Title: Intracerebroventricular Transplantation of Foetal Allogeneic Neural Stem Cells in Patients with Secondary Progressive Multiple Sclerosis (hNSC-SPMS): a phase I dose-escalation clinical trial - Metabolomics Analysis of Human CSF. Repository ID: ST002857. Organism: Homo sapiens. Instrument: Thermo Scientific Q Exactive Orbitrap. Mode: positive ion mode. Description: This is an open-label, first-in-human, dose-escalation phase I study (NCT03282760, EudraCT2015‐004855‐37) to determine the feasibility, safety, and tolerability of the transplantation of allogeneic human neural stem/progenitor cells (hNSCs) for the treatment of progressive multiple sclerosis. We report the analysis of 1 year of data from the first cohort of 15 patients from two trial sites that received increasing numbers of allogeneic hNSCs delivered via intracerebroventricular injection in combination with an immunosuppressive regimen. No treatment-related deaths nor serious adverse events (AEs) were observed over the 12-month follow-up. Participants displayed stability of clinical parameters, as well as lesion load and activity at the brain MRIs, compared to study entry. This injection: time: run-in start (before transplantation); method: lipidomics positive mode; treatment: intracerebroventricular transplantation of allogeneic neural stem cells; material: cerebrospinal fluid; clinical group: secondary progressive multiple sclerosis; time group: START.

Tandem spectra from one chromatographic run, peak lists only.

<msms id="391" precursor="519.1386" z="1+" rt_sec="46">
<mz_values>50.992 75.950 141.168 295.812 299.063 371.039 512.800</mz_values>
<intensity_values>48 53 60 60 100 58 58</intensity_values>
</msms>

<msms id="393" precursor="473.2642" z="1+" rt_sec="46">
<mz_values>59.061</mz_values>
<intensity_values>100</intensity_values>
</msms>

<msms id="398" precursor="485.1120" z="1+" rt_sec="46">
<mz_values>175.207 295.823 396.459 485.112</mz_values>
<intensity_values>39 50 47 100</intensity_values>
</msms>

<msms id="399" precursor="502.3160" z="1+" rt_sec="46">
<mz_values>88.113 115.008 205.927 247.168 344.771 485.132</mz_values>
<intensity_values>100 11 15 13 13 13</intensity_values>
</msms>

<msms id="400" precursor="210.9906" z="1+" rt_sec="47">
<mz_values>50.676 54.777 55.486 78.258 84.247 101.295 117.327 136.747 169.035</mz_values>
<intensity_values>35 30 28 36 32 41 39 50 100</intensity_values>
</msms>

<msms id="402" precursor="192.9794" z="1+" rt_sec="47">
<mz_values>51.763 57.386 64.359 73.391 79.390 129.048</mz_values>
<intensity_values>96 76 83 86 91 100</intensity_values>
</msms>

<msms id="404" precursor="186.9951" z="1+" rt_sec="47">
<mz_values>104.993</mz_values>
<intensity_values>100</intensity_values>
</msms>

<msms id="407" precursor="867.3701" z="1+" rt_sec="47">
<mz_values>76.883 243.184 408.029 453.167</mz_values>
<intensity_values>10 10 15 100</intensity_values>
</msms>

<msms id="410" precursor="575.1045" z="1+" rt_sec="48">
<mz_values>52.607 71.224 76.896 86.975 167.353 229.529 258.239</mz_values>
<intensity_values>80 88 90 83 88 100 90</intensity_values>
</msms>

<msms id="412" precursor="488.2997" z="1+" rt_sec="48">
<mz_values>74.097 119.085 184.162 221.084 229.941 230.197 454.247</mz_values>
<intensity_values>100 40 36 29 30 33 34</intensity_values>
</msms>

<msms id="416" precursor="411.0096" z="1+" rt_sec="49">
<mz_values>80.998 104.993 126.101 246.752 247.004 404.764</mz_values>
<intensity_values>15 100 12 12 65 14</intensity_values>
</msms>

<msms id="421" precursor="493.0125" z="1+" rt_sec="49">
<mz_values>104.993 117.909 183.981 247.004 428.280</mz_values>
<intensity_values>100 22 24 65 28</intensity_values>
</msms>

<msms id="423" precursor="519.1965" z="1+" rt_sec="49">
<mz_values>185.839 299.060 367.437 437.192 489.784</mz_values>
<intensity_values>29 42 32 100 31</intensity_values>
</msms>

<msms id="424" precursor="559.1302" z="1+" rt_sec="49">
<mz_values>53.420 64.845 73.397 127.721 155.786</mz_values>
<intensity_values>75 83 83 100 97</intensity_values>
</msms>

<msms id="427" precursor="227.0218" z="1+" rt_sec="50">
<mz_values>62.983 121.017 139.027 144.032 162.043 163.063 167.056 181.074 227.021</mz_values>
<intensity_values>100 71 50 81 32 39 19 26 26</intensity_values>
</msms>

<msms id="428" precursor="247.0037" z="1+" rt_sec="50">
<mz_values>104.993</mz_values>
<intensity_values>100</intensity_values>
</msms>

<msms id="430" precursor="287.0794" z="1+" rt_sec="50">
<mz_values>126.037 145.102 174.837 200.245 204.995 227.022 229.002</mz_values>
<intensity_values>49 46 48 47 58 100 64</intensity_values>
</msms>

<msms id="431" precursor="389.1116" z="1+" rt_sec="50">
<mz_values>60.996 92.976 104.993 203.921 211.229</mz_values>
<intensity_values>38 48 100 47 48</intensity_values>
</msms>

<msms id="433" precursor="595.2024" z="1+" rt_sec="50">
<mz_values>61.033 87.894 429.676 514.592</mz_values>
<intensity_values>76 90 100 94</intensity_values>
</msms>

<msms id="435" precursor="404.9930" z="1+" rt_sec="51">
<mz_values>57.016 63.927 64.090 126.839 160.860</mz_values>
<intensity_values>90 83 92 100 89</intensity_values>
</msms>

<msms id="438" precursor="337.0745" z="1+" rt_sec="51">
<mz_values>58.926 108.028 176.090 222.069 337.075</mz_values>
<intensity_values>3 3 3 3 100</intensity_values>
</msms>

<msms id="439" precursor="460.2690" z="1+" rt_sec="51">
<mz_values>53.980 76.960 119.086 125.862 135.080 145.011 177.143</mz_values>
<intensity_values>6 6 100 7 20 7 7</intensity_values>
</msms>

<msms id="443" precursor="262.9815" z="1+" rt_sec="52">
<mz_values>76.056 104.993 119.019 137.030 161.066 179.076 184.863</mz_values>
<intensity_values>9 100 55 48 97 65 11</intensity_values>
</msms>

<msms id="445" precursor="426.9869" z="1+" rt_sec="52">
<mz_values>68.025 72.897 104.993 262.980 275.022 383.244 423.829</mz_values>
<intensity_values>39 34 91 100 41 47 46</intensity_values>
</msms>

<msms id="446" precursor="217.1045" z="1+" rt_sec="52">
<mz_values>50.994 67.032 90.859 107.125 217.104</mz_values>
<intensity_values>13 19 16 19 100</intensity_values>
</msms>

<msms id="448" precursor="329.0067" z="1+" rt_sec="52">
<mz_values>104.993 247.004</mz_values>
<intensity_values>100 17</intensity_values>
</msms>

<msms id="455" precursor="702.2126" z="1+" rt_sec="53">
<mz_values>78.010 137.955 164.171 225.018</mz_values>
<intensity_values>75 100 84 89</intensity_values>
</msms>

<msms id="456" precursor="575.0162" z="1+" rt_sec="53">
<mz_values>104.993 139.989 168.067 247.003 258.307 277.251 308.154 387.969 392.058 542.618</mz_values>
<intensity_values>97 73 74 95 88 80 86 100 87 90</intensity_values>
</msms>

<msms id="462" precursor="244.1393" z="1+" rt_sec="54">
<mz_values>101.009 119.019 137.030 142.035 160.046 161.066 179.076 184.081</mz_values>
<intensity_values>7 100 59 63 36 96 77 7</intensity_values>
</msms>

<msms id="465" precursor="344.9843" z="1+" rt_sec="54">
<mz_values>53.896 66.036 86.932 102.918 104.993 119.981 261.031 262.981</mz_values>
<intensity_values>5 5 6 7 100 6 21 18</intensity_values>
</msms>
